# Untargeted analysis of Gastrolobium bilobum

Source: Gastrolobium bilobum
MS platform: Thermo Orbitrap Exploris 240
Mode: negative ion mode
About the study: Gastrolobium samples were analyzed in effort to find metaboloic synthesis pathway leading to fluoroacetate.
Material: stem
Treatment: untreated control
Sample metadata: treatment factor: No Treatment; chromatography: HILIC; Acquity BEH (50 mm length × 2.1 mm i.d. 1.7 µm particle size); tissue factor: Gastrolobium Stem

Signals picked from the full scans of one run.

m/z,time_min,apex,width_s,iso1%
294.9821,1.89,6.2e4,7,-
84.9907,1.89,6.1e4,7,-
184.9159,1.89,5.2e4,3,-
71.0138,1.89,3.9e5,2,-
269.0879,1.89,3.3e5,1,-
101.0244,1.89,3.1e5,1,-
266.0881,1.89,2.0e5,1,-
87.0087,1.89,1.9e5,6,-
168.9894,1.89,1.7e5,9,-
182.9780,1.89,7.4e4,1,-
100.9051,1.89,6.5e4,2,-
184.9843,1.89,6.5e4,5,-
444.9727,1.89,6.2e4,3,-
191.0561,1.89,4.6e5,1,-
119.0349,1.89,3.5e5,1,-
143.0350,1.89,3.4e5,2,-
149.0456,1.89,2.0e5,1,-
210.8840,1.89,1.2e5,2,-
203.0562,1.89,1.1e5,1,-
212.8817,1.89,6.5e4,1,-
117.0194,1.89,6.3e4,1,-
346.9785,1.89,5.7e4,1,-
220.0827,1.89,4.5e4,1,-
299.9192,1.90,5.4e5,1,-
80.9748,1.90,5.0e5,11,-
318.9798,1.90,3.4e5,7,-
296.9815,1.90,2.2e5,5,-
256.0593,1.90,2.0e5,1,-
491.1407,1.90,1.7e5,1,-
226.9964,1.90,1.2e5,1,-
144.9918,1.90,1.2e5,3,-
245.0434,1.90,1.0e5,1,-
210.9694,1.90,1.0e5,1,-
184.8898,1.90,7.6e4,0,-
258.0575,1.90,7.5e4,1,-
129.0194,1.90,6.4e4,1,-
145.0507,1.90,6.0e4,4,-
229.9372,1.90,4.2e5,1,-
233.9297,1.90,2.0e5,1,-
314.9703,1.90,5.9e5,1,-
195.0639,1.90,2.7e5,1,-
213.0745,1.90,2.4e5,1,-
270.9803,1.90,2.4e5,1,-
255.0276,1.90,2.0e5,1,-
409.0991,1.90,1.2e5,1,-
323.0153,1.90,9.8e4,1,-
93.0079,1.90,6.0e5,3,-
479.1146,1.90,5.5e5,1,-
401.0678,1.90,4.7e5,1,-
316.9677,1.90,4.1e5,1,-
438.1605,1.90,3.6e5,1,-
357.9999,1.90,3.2e5,1,-
219.0874,1.90,3.1e5,1,-
194.9886,1.90,1.1e5,4,-
501.0963,1.91,2.8e5,1,-
227.0553,1.91,2.4e5,1,-
241.0694,1.91,1.8e5,1,-
391.0026,1.91,1.5e5,1,-
452.9716,1.91,1.4e5,1,-
363.9731,1.91,1.1e5,2,-
242.0518,1.91,5.2e5,1,-
281.0619,1.91,4.6e5,1,-
212.9792,1.91,3.8e5,8,-
344.9791,1.91,2.5e5,2,-
240.0570,1.91,2.1e5,1,-
234.8323,1.91,1.7e5,19,-
227.0593,1.91,1.1e5,5,-
228.9867,1.91,1.0e5,1,-
266.0881,1.91,5.8e5,1,-
307.0412,1.91,5.6e5,1,-
119.0349,1.91,4.5e5,1,-
143.0350,1.91,4.4e5,0,-
71.0139,1.91,3.8e5,1,-
443.0161,1.91,3.6e5,1,-
101.0244,1.91,3.2e5,0,-
343.0455,1.91,3.1e5,1,-
160.0616,1.91,2.8e5,1,-
285.0591,1.91,1.5e5,1,-
578.9912,1.91,1.4e5,0,-
190.8884,1.91,1.2e5,2,-
98.9068,1.91,2.6e5,1,-
511.0033,1.91,2.2e5,1,-
462.8783,1.91,1.3e5,1,-
84.9907,1.91,9.5e4,4,-
394.8909,1.92,3.6e5,1,-
598.8523,1.92,5.1e4,1,-
656.8849,1.92,3.7e5,2,-
190.8425,1.92,1.2e5,16,-
588.8976,1.92,5.4e5,2,11
758.8667,1.92,1.6e5,1,-
622.8913,1.92,1.5e5,1,-
657.3871,1.92,7.2e4,2,-
192.8406,1.92,5.7e4,6,-
724.8723,1.92,2.8e5,1,-
690.8786,1.92,2.1e5,1,-
792.8596,1.92,1.3e5,1,-
691.3808,1.92,6.4e4,1,-
318.9526,1.92,5.7e4,1,-
793.3618,1.92,4.9e4,1,-
826.8542,1.93,1.0e5,1,-
732.8593,1.93,5.2e4,2,-
623.3934,1.93,4.6e4,1,-
249.9640,1.93,9.5e4,3,-
521.9135,1.93,7.3e4,2,-
293.1243,1.93,3.4e5,1,10
317.9515,1.93,1.3e5,2,-
698.8662,1.93,5.8e4,1,-
187.0975,1.93,5.5e4,2,-
341.0880,1.93,5.3e4,2,-
267.0917,1.93,5.3e4,1,-
188.8877,1.93,5.3e4,2,-
293.0491,1.94,4.8e5,2,-
370.9582,1.94,6.1e4,1,-
173.0091,1.94,7.8e4,2,-
205.0354,1.94,6.7e4,1,-
487.1458,1.94,5.0e4,1,-
119.0350,1.94,4.6e5,2,-
215.0328,1.94,1.3e5,2,-
241.0329,1.94,7.7e4,2,-
329.0879,1.94,6.7e4,1,-
604.8713,1.94,5.2e4,2,-
512.9833,1.94,5.1e4,1,-
307.1035,1.94,5.0e4,1,-
128.0353,1.94,4.9e4,2,-
209.0666,1.94,5.5e5,2,-
161.0456,1.94,5.4e5,2,9
227.0773,1.94,4.2e5,1,-
163.0612,1.94,3.4e5,2,-
59.0138,1.94,2.0e5,1,-
255.0722,1.94,1.2e5,2,-
230.9698,1.94,1.2e5,5,-
145.0142,1.94,9.8e4,2,-
297.1191,1.94,7.6e4,1,-
223.0612,1.94,5.6e4,2,-
309.0207,1.94,5.5e4,2,-
101.0244,1.95,3.2e5,2,-
71.0138,1.95,2.7e5,2,-
343.1246,1.95,2.6e5,1,-
143.0350,1.95,2.1e5,2,-
175.0248,1.95,2.0e5,1,-
371.1196,1.95,1.1e5,2,-
325.1141,1.95,1.1e5,1,-
97.0119,1.95,9.1e4,1,-
275.0384,1.95,8.8e4,2,-
172.0616,1.95,5.8e4,2,-
79.0176,1.95,5.7e4,2,-
411.1122,1.95,4.5e4,3,-
299.0984,1.95,2.1e5,1,-
131.0350,1.95,1.8e5,2,-
269.0878,1.95,6.1e4,2,-
173.0455,1.95,1.7e5,2,-
210.0699,1.95,5.4e4,1,-
129.0194,1.95,4.5e4,2,-
129.9364,1.95,1.6e5,3,-
232.9867,1.95,5.8e4,2,-
294.0524,1.95,5.4e4,2,-
300.9743,1.95,5.2e4,2,-
93.0079,1.96,5.0e5,4,-
173.9262,1.96,3.5e5,2,-
100.9336,1.96,3.2e5,3,-
307.0646,1.96,1.3e5,2,-
368.9615,1.96,5.2e4,2,-
229.0483,1.96,1.5e5,2,-
323.0594,1.96,7.4e4,1,-
227.0559,1.96,7.9e4,6,-
144.9235,1.96,3.6e5,2,-
462.8784,1.96,1.2e5,2,-
145.9236,1.96,5.2e4,3,-
283.1035,1.96,4.9e4,2,-
329.1090,1.97,4.2e5,1,-
397.0965,1.97,1.4e5,1,-
138.8602,1.97,1.1e5,2,-
80.0016,1.97,6.3e4,3,-
136.8631,1.97,5.9e5,6,-
394.8908,1.97,3.5e5,5,-
68.9958,1.97,1.3e5,1,-
178.8151,1.97,5.5e4,1,-
598.8531,1.97,5.3e4,1,-
232.7637,1.97,4.5e4,1,-
88.0040,1.97,5.2e4,2,-
306.9192,1.97,4.9e4,5,-
224.8034,1.98,1.1e5,2,-
210.8841,1.98,6.7e4,2,-
144.8944,1.98,4.8e4,2,-
455.1020,1.98,8.2e4,1,-
341.1091,1.98,5.6e4,1,-
377.0857,1.98,5.5e4,1,-
387.1147,1.99,3.3e5,1,15
217.0330,1.99,7.0e4,4,-
157.0118,1.99,5.3e4,3,-
194.9058,1.99,4.8e4,4,-
68.9958,1.99,1.7e5,1,-
189.9970,1.99,8.5e4,5,-
211.0824,1.99,6.2e4,1,-
233.9361,1.99,5.9e4,1,-
99.0088,1.99,5.6e4,4,-
105.0193,1.99,3.2e5,2,-
116.9285,1.99,1.2e5,3,-
189.0405,1.99,1.1e5,2,-
174.0020,1.99,4.9e4,3,-
132.9918,1.99,4.7e5,11,-
197.9632,1.99,1.8e5,6,-
144.0302,1.99,7.1e4,1,-
274.9741,1.99,5.5e4,1,-
231.9382,1.99,5.0e4,1,-
172.9579,1.99,4.6e4,4,-
182.9990,2.00,1.0e5,1,-
218.9641,2.00,6.5e4,2,-
234.0231,2.00,5.6e4,5,-
100.9048,2.00,5.3e4,2,-
410.8641,2.00,4.7e4,4,-
129.9758,2.00,2.9e5,5,-
326.9034,2.00,2.4e5,5,-
155.8742,2.00,1.6e5,6,-
144.9919,2.00,5.1e4,9,-
503.8815,2.00,4.5e4,3,-
182.9777,2.00,1.0e5,5,-
157.8719,2.00,8.8e4,4,-
258.9159,2.01,2.0e5,6,-
384.8619,2.01,5.6e4,2,-
530.8656,2.01,8.6e4,1,-
102.9568,2.01,6.2e4,4,-
346.9783,2.01,8.7e4,7,-
100.9049,2.01,6.3e4,2,-
311.0983,2.01,5.6e4,1,-
234.7613,2.01,5.1e4,1,-
357.1038,2.02,8.0e4,1,-
180.8997,2.02,6.6e4,5,-
397.0965,2.02,2.9e5,1,15
346.0991,2.02,2.3e5,1,-
367.9065,2.02,2.1e5,6,17
283.1034,2.02,2.0e5,1,-
319.0801,2.02,1.3e5,1,-
285.0828,2.02,1.2e5,1,-
435.8940,2.02,7.9e4,6,-
212.8818,2.02,5.3e4,3,-
149.0455,2.02,4.4e5,4,-
353.0702,2.02,3.0e5,1,-
302.0730,2.02,2.6e5,1,-
403.0668,2.02,6.1e4,1,-
101.0244,2.02,5.2e4,2,-
275.0540,2.03,2.4e5,1,-
277.0521,2.03,1.0e5,1,-
373.1352,2.03,2.2e5,2,-
68.9958,2.03,1.3e5,1,-
327.1297,2.03,1.2e5,1,-
222.9836,2.03,7.0e4,4,-
475.1672,2.03,6.6e4,1,-
390.1255,2.03,6.2e4,1,-
353.9504,2.03,4.5e4,1,-
186.0383,2.03,2.2e5,1,-
254.0259,2.03,1.1e5,1,-
431.1408,2.03,1.0e5,1,-
441.1226,2.03,7.7e4,3,-
363.1064,2.03,4.9e4,2,-
142.9818,2.03,4.9e4,5,-
247.0436,2.03,4.8e4,4,-
390.0013,2.03,4.5e4,1,-
118.0510,2.03,2.5e5,1,-
203.0286,2.03,1.6e5,1,-
322.0135,2.03,1.0e5,1,-
135.0299,2.03,8.7e4,3,-
332.0963,2.03,7.4e4,1,-
417.8546,2.03,4.9e4,3,-
99.0088,2.03,4.7e4,1,-
245.9842,2.04,1.2e5,6,-
204.0855,2.04,7.1e4,2,-
226.8012,2.04,7.0e4,6,-
304.0342,2.04,5.7e4,1,-
146.9660,2.04,2.4e5,5,-
269.0878,2.04,7.0e4,2,-
247.9600,2.04,6.7e4,5,-
163.0248,2.04,4.6e4,2,-
388.1102,2.04,5.1e4,1,-
260.0470,2.04,1.3e5,2,28
395.0183,2.04,9.9e4,2,-
273.0205,2.05,4.7e4,7,-
307.0524,2.05,8.0e4,1,-
239.0650,2.05,7.8e4,1,-
319.0646,2.05,6.5e4,2,-
249.0147,2.05,5.9e4,2,-
174.9561,2.05,5.7e4,6,-
377.0279,2.05,5.7e4,1,-
217.0830,2.05,3.5e5,1,-
182.9989,2.05,9.0e4,1,-
290.9810,2.05,8.5e4,2,-
79.0176,2.05,5.2e4,3,-
365.0214,2.05,5.1e4,1,-
327.0311,2.05,4.2e5,2,13
426.9559,2.05,6.1e4,2,-
288.9547,2.06,1.4e5,2,-
399.9715,2.06,9.2e4,1,-
344.0400,2.06,8.5e4,1,-
376.0557,2.06,8.1e4,2,-
358.9689,2.06,7.1e4,1,-
463.0058,2.06,6.0e4,2,-
347.0594,2.06,5.2e4,2,-
93.0079,2.06,4.8e5,6,-
289.0399,2.06,6.5e4,1,-
371.1195,2.06,1.5e5,2,-
290.9525,2.06,1.2e5,2,-
188.9331,2.06,5.8e4,6,-
225.0618,2.06,5.5e4,2,-
383.1196,2.06,5.1e5,1,16
273.9787,2.06,1.2e5,2,-
383.0834,2.06,1.1e5,1,-
305.0125,2.06,8.6e4,1,-
254.0519,2.06,6.2e4,2,-
293.0490,2.06,5.2e4,1,-
59.2417,2.07,2.2e5,1,-
601.1605,2.07,1.0e5,1,-
204.0855,2.07,6.4e4,1,-
509.0216,2.07,5.1e4,1,-
523.0890,2.07,2.0e5,1,-
320.0923,2.07,3.8e5,1,-
478.1499,2.07,6.7e4,1,-
430.1203,2.07,5.7e4,1,-
447.1355,2.08,5.5e5,1,19
491.1617,2.08,5.3e5,2,24
550.0245,2.08,1.6e5,2,-
141.9363,2.08,7.2e4,1,-
551.1831,2.08,5.7e5,1,23
59.2419,2.08,5.0e5,2,-
299.9192,2.08,4.2e5,1,-
482.0370,2.08,2.5e5,1,20
188.9416,2.08,2.5e5,1,-
436.0313,2.08,1.6e5,1,-
129.9364,2.08,1.5e5,1,-
508.1602,2.08,1.1e5,2,-
203.9366,2.08,1.1e5,1,-
267.9527,2.08,1.1e5,2,-
429.1249,2.08,8.2e4,1,-
142.9447,2.08,6.5e4,1,-
52.7927,2.08,6.4e4,1,-
193.0353,2.08,5.0e4,4,-
477.1468,2.08,2.9e5,2,-
173.9262,2.08,1.8e5,1,-
349.8672,2.08,1.8e5,1,-
249.9423,2.08,1.6e5,2,-
147.0299,2.08,1.6e5,1,-
642.0353,2.08,1.5e5,2,30
186.9343,2.08,1.2e5,2,-
59.3533,2.08,1.0e5,2,-
96.7796,2.08,9.9e4,1,-
173.0090,2.08,5.5e4,1,-
56.1225,2.08,5.0e4,1,-
729.2304,2.09,5.5e5,1,32
50.5672,2.09,2.8e5,2,-
400.0919,2.09,2.2e5,2,-
431.1406,2.09,1.9e5,2,-
185.9473,2.09,1.7e5,1,-
227.0557,2.09,1.5e5,1,-
157.9313,2.09,1.5e5,2,-
439.0072,2.09,1.1e5,1,-
175.9418,2.09,1.1e5,1,-
357.8607,2.09,8.8e4,1,-
189.9403,2.09,7.4e4,1,-
180.0594,2.09,6.8e4,7,-
439.0853,2.09,5.0e4,1,-
506.1020,2.09,1.8e5,2,-
441.0338,2.09,1.6e5,2,-
349.8295,2.09,4.9e4,1,-
401.1301,2.09,2.4e5,1,-
98.9068,2.09,1.3e5,1,-
601.1601,2.09,1.2e5,1,-
471.0756,2.09,8.8e4,1,-
347.8325,2.09,5.3e4,2,-
523.0890,2.10,2.2e5,1,-
547.1880,2.10,1.7e5,1,-
469.1174,2.10,1.4e5,1,-
509.0209,2.10,6.7e4,1,-
155.8741,2.10,9.0e4,3,-
226.8011,2.10,5.3e4,2,-
212.8820,2.10,4.9e4,1,-
359.1196,2.10,2.8e5,1,-
136.8630,2.10,2.7e5,3,-
326.9035,2.10,8.4e4,2,-
134.8652,2.10,5.6e5,3,-
427.1071,2.10,3.7e5,1,16
376.1097,2.10,3.1e5,1,-
313.1140,2.10,1.6e5,1,-
367.9067,2.10,1.1e5,2,-
395.0186,2.10,8.9e4,2,-
477.1037,2.10,6.4e4,1,-
327.0311,2.11,3.9e5,2,-
299.9192,2.11,3.9e5,2,-
128.9596,2.11,9.2e4,2,-
349.0755,2.11,9.0e4,1,-
146.9660,2.11,8.7e4,1,-
399.9714,2.11,8.6e4,2,-
349.0908,2.11,8.4e4,1,-
394.8910,2.11,6.6e4,1,-
316.9478,2.11,6.4e4,2,-
249.0148,2.11,5.7e4,1,-
281.0878,2.11,4.0e5,1,-
290.9523,2.11,1.6e5,3,-
290.9811,2.11,1.1e5,3,-
138.8601,2.11,5.9e4,2,-
383.1034,2.11,4.9e4,1,-
213.0493,2.11,2.2e5,1,-
